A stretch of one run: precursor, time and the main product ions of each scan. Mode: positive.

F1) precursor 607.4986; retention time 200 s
- 323.2253 | 999
- 607.4956 | 830
- 341.2355 | 265
- 547.2308 | 55

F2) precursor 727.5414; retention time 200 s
- 667.5185 | 999
- 443.2677 | 206
- 323.2269 | 151
- 607.4953 | 149
- 309.2094 | 125
- 383.2488 | 88
- 727.5431 | 88

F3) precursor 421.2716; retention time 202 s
- 169.0255 | 999
- 421.2709 | 855
- 112.9998 | 270
- 326.0429 | 162
- 338.9656 | 140
- 256.9971 | 126
- 195.0391 | 109
- 404.2311 | 90
- 403.3519 | 90
- 309.2198 | 84
- 323.2274 | 67
- 339.2027 | 66
- 339.2140 | 64
- 309.2096 | 63
- 256.9627 | 58
- 358.3074 | 54
- 253.9903 | 49
- 314.0028 | 46

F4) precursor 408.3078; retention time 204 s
- 250.1780 | 999
- 221.1748 | 837
- 408.3082 | 531
- 266.1751 | 250
- 362.3022 | 187
- 81.0199 | 153
- 206.1512 | 122
- 149.0226 | 119
- 150.0888 | 67
- 220.1650 | 67
- 249.1733 | 62
- 391.3389 | 60
- 236.1640 | 60
- 178.1190 | 59
- 94.0269 | 57
- 164.1039 | 55
- 195.1246 | 52
- 294.1741 | 51

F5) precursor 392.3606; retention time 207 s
- 59.0625 | 999
- 149.0239 | 364
- 150.0271 | 233
- 167.0346 | 131
- 234.2053 | 105
- 149.0421 | 72
- 280.1656 | 66
- 375.3462 | 57
- 113.0565 | 44
- 339.2263 | 44

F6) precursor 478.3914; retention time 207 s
- 478.3905 | 999
- 460.3755 | 432
- 195.0385 | 130
- 442.3650 | 112
- 176.0704 | 78
- 140.0728 | 60
- 172.1105 | 60
- 424.3633 | 46
- 241.0866 | 36
- 329.2667 | 30
- 164.0706 | 30
- 443.3384 | 28
- 442.3850 | 27
- 116.9692 | 25
- 273.0597 | 24
- 91.0558 | 22
- 424.3450 | 21
- 414.3921 | 20

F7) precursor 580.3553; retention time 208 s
- 195.0350 | 999
- 562.4809 | 101
- 539.0715 | 79
- 116.9687 | 78
- 520.2430 | 78
- 563.2896 | 61
- 520.3380 | 58
- 134.9728 | 49

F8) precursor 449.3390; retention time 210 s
- 449.3401 | 999
- 59.0626 | 824
- 414.3281 | 469
- 432.3420 | 259
- 367.2823 | 71
- 431.3610 | 56
- 195.0360 | 47
- 254.9975 | 43
- 432.3663 | 42
- 359.2035 | 38
- 129.0590 | 38
- 282.9407 | 34

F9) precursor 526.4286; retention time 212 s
- 526.4279 | 999
- 327.2076 | 442
- 133.0873 | 186
- 509.4096 | 108
- 524.7488 | 74
- 509.4343 | 73
- 446.2350 | 45
- 177.1106 | 43
- 388.0436 | 42
- 326.1856 | 39
- 89.0637 | 30

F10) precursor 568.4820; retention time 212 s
- 568.4789 | 999
- 551.4533 | 569
- 533.4580 | 495
- 515.4647 | 130
- 515.4340 | 122
- 327.1971 | 117
- 497.4439 | 96
- 177.1076 | 91
- 425.3199 | 89
- 279.2280 | 66
- 508.2484 | 65
- 487.4469 | 63
- 265.2220 | 58
- 133.0815 | 50
- 89.0639 | 37
- 111.1199 | 30
- 109.1043 | 30

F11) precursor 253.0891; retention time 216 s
- 195.0363 | 999
- 116.9683 | 657
- 59.0632 | 374
- 253.0884 | 111
- 134.9794 | 54

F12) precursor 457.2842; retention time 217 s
- 323.2280 | 999
- 457.2833 | 694
- 341.2394 | 185
- 397.2629 | 143

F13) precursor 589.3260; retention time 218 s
- 589.3256 | 999
- 59.0627 | 178
- 395.0736 | 158
- 201.0445 | 59
- 531.2557 | 16
- 323.2228 | 12
- 395.2340 | 11
- 231.0293 | 10
- 219.0556 | 9
- 587.4689 | 8
- 515.2306 | 7

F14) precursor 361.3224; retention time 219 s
- 343.3070 | 999
- 343.3241 | 529
- 269.2708 | 353
- 240.9807 | 160
- 164.0795 | 132
- 343.0161 | 128
- 98.9740 | 111
- 195.0380 | 96
- 342.3094 | 96
- 175.1042 | 91
- 167.0106 | 89
- 85.0991 | 64
- 268.2690 | 56
- 112.1181 | 55
- 240.9915 | 54
- 96.0894 | 51
- 95.0826 | 50
- 147.1201 | 42

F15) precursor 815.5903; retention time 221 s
- 457.2823 | 999
- 815.5904 | 909
- 755.5706 | 341
- 323.2256 | 220
- 681.5290 | 86
- 397.2617 | 82
- 663.5262 | 74
- 415.2719 | 55
- 341.2370 | 44

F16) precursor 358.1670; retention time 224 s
- 341.0941 | 999
- 256.9540 | 127
- 229.0436 | 60
- 165.0738 | 51

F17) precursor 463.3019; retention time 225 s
- 381.2933 | 999
- 403.2948 | 229
- 403.2744 | 158
- 342.0259 | 145
- 329.2538 | 143
- 446.1304 | 138
- 104.9947 | 109
- 445.4001 | 55
- 324.9842 | 47

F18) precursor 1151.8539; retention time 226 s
- 793.5416 | 999
- 792.5511 | 216
- 755.5719 | 130
- 1151.8424 | 118
- 791.5438 | 71
- 757.5730 | 43
- 756.5677 | 40

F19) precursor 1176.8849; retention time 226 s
- 818.5641 | 999
- 460.2566 | 151
- 756.5715 | 140
- 755.5664 | 111

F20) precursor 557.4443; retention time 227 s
- 378.2887 | 999
- 557.4441 | 658
- 323.2268 | 175
- 415.2718 | 96
- 245.1593 | 93
- 223.0500 | 40

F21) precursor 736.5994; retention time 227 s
- 378.2896 | 999
- 557.4435 | 873
- 360.3187 | 467
- 342.3076 | 334
- 359.3143 | 292
- 361.3213 | 291
- 377.3457 | 249
- 341.3041 | 236
- 378.3480 | 178
- 343.3122 | 174
- 376.3417 | 154
- 736.5979 | 123
- 323.2251 | 65
- 415.2718 | 56
- 268.2730 | 53
- 267.2677 | 50
- 245.1590 | 47

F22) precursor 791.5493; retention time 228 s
- 791.5451 | 999
- 755.5692 | 230
- 681.5336 | 161
- 323.2251 | 143
- 663.5226 | 121
- 415.2740 | 79
- 397.2642 | 74
- 433.2393 | 71
- 341.2383 | 26
- 489.3082 | 18

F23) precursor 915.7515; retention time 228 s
- 557.4437 | 999
- 378.2897 | 491
- 736.5981 | 215

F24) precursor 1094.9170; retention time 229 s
- 557.4424 | 999
- 736.5974 | 329
- 378.2894 | 238
- 915.7508 | 79
- 557.9442 | 48

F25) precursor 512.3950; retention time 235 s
- 512.3890 | 999
- 421.3670 | 789
- 495.3676 | 567
- 467.3731 | 430
- 379.3574 | 421
- 449.3611 | 307
- 477.3550 | 277
- 407.3514 | 150
- 431.3514 | 141
- 363.3259 | 136
- 323.3299 | 115
- 381.3344 | 101
- 389.3412 | 93
- 335.3307 | 91
- 361.3104 | 89
- 155.0707 | 74
- 435.3456 | 71
- 333.3156 | 70

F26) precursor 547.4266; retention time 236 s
- 547.4283 | 999
- 487.0295 | 430
- 427.0117 | 381
- 450.3792 | 203
- 445.0298 | 191
- 59.0625 | 190
- 253.0881 | 76
- 488.2822 | 72
- 487.2906 | 68
- 324.2232 | 61
- 116.9746 | 59
- 383.2955 | 54
- 217.0174 | 53
- 487.2420 | 53
- 353.2279 | 51
- 292.1656 | 47
- 353.3009 | 39
- 195.0474 | 33

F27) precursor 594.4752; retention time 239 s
- 594.4740 | 999
- 559.4710 | 296
- 279.2315 | 296
- 577.4831 | 171
- 100.1128 | 136
- 541.4607 | 94
- 523.4509 | 55
- 405.3746 | 42
- 487.0566 | 29
- 259.0683 | 27
- 513.4675 | 25
- 531.4803 | 19
- 195.0371 | 19
- 457.0172 | 15

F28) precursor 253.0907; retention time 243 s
- 195.0358 | 999
- 116.9682 | 693
- 59.0629 | 394
- 253.0891 | 129
- 134.9791 | 60

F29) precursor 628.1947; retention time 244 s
- 371.1014 | 999
- 355.0704 | 891
- 628.1912 | 572
- 445.1187 | 298
- 223.0634 | 257
- 266.9986 | 226
- 281.0505 | 180
- 429.0890 | 174
- 341.0171 | 162
- 297.0844 | 112
- 207.0314 | 75
- 593.1566 | 57
- 611.1639 | 47

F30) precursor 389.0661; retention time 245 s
- 195.0358 | 999
- 116.9685 | 263
- 371.0546 | 186
- 389.0642 | 62
- 134.9781 | 40

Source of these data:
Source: Homo sapiens
Run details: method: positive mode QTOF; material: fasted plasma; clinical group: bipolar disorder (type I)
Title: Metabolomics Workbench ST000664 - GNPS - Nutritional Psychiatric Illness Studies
